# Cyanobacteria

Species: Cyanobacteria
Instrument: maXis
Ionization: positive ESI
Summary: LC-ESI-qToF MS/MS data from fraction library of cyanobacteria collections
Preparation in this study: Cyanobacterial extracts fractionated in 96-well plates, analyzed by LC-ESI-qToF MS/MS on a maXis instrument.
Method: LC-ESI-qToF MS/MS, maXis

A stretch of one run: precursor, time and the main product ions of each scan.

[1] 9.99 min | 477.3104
133.083 = 23
135.049 = 28
144.163 = 30
153.054 = 100
185.894 = 23
187.093 = 25
226.962 = 25
228.279 = 31
243.173 = 27
270.986 = 35
340.115 = 26
350.095 = 31
365.196 = 42
379.249 = 23
423.338 = 25
444.796 = 30
461.330 = 36
463.149 = 26
463.344 = 23
475.107 = 24
475.293 = 30
475.339 = 23

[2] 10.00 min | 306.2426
111.877 = 76
226.951 = 80
260.891 = 80
268.213 = 71
288.256 = 100
304.298 = 65

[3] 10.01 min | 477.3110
65.963 = 5
125.059 = 8
134.998 = 5
135.051 = 6
149.021 = 5
153.052 = 4
153.077 = 6
186.082 = 4
190.171 = 4
200.090 = 5
201.049 = 4
259.174 = 5
339.187 = 5
350.091 = 5
353.226 = 5
413.268 = 9
437.980 = 4
458.837 = 5
459.282 = 7
473.357 = 5
475.317 = 5
477.317 = 100

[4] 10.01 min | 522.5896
122.094 = 25
133.085 = 35
167.077 = 25
184.891 = 55
247.930 = 29
254.282 = 27
268.298 = 32
270.274 = 29
314.747 = 39
320.867 = 45
321.856 = 30
327.191 = 25
331.196 = 37
388.836 = 29
419.033 = 26
419.265 = 25
456.287 = 29
506.517 = 38
520.353 = 25
520.574 = 65
520.612 = 25
522.595 = 100

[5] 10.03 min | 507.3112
254.280 = 74
256.296 = 73
265.969 = 39
270.310 = 34
286.316 = 39
304.899 = 43
306.894 = 37
346.781 = 37
356.691 = 38
372.170 = 35
416.230 = 39
424.141 = 34
437.238 = 37
465.517 = 36
470.788 = 36
490.523 = 35
492.539 = 100
493.534 = 37
504.588 = 36
505.268 = 54
505.322 = 47
505.439 = 42

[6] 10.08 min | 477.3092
121.063 = 31
125.130 = 28
156.034 = 48
249.064 = 28
270.310 = 29
270.981 = 32
288.922 = 28
311.192 = 32
325.053 = 33
340.189 = 39
361.178 = 28
365.138 = 32
377.298 = 29
413.263 = 100
417.261 = 35
419.294 = 33
425.142 = 39
441.281 = 51
443.228 = 31
445.032 = 28
448.333 = 28
474.312 = 31

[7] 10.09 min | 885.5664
301.138 = 3
410.471 = 2
413.264 = 27
414.268 = 8
415.276 = 2
494.564 = 32
495.299 = 100
495.566 = 12
496.302 = 25
497.306 = 6
885.576 = 6

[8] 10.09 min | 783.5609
158.970 = 5
179.060 = 6
226.950 = 5
242.922 = 5
258.975 = 5
273.942 = 5
309.141 = 6
311.254 = 6
328.082 = 5
391.284 = 5
393.295 = 100
393.368 = 9
394.301 = 39
411.300 = 5
413.266 = 72
414.267 = 24
415.273 = 6
430.920 = 5
529.336 = 5
718.674 = 5
762.654 = 5
781.519 = 5

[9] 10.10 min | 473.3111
173.037 = 11
249.068 = 49
249.959 = 10
305.127 = 100
306.135 = 32
307.128 = 12
308.126 = 9
311.307 = 11
361.189 = 27
369.212 = 10
371.138 = 12
389.053 = 12
413.266 = 28
414.269 = 19
417.255 = 82
418.257 = 13
441.762 = 11
459.266 = 18
459.298 = 14
471.098 = 13
471.258 = 9
471.323 = 14

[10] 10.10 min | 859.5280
162.205 = 10
226.948 = 10
264.932 = 10
268.957 = 8
292.231 = 9
306.912 = 8
313.763 = 9
360.898 = 10
376.943 = 9
413.270 = 13
414.277 = 15
466.530 = 100
467.536 = 48
468.533 = 13
469.286 = 14
470.293 = 13
471.286 = 8
473.313 = 11
665.870 = 9
789.445 = 9
857.600 = 9
859.536 = 22

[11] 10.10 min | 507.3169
156.133 = 39
159.042 = 49
164.152 = 36
232.125 = 49
251.159 = 40
254.282 = 42
270.319 = 40
282.320 = 44
286.303 = 41
315.168 = 39
339.958 = 37
352.374 = 36
361.194 = 36
378.068 = 38
381.186 = 38
404.006 = 43
438.245 = 47
440.245 = 38
473.307 = 40
474.319 = 38
478.537 = 54
507.312 = 100

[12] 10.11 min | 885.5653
226.951 = 2
301.143 = 2
362.929 = 2
413.264 = 30
414.268 = 7
415.276 = 2
494.563 = 14
495.298 = 100
495.568 = 5
496.300 = 30
497.305 = 6
885.571 = 5
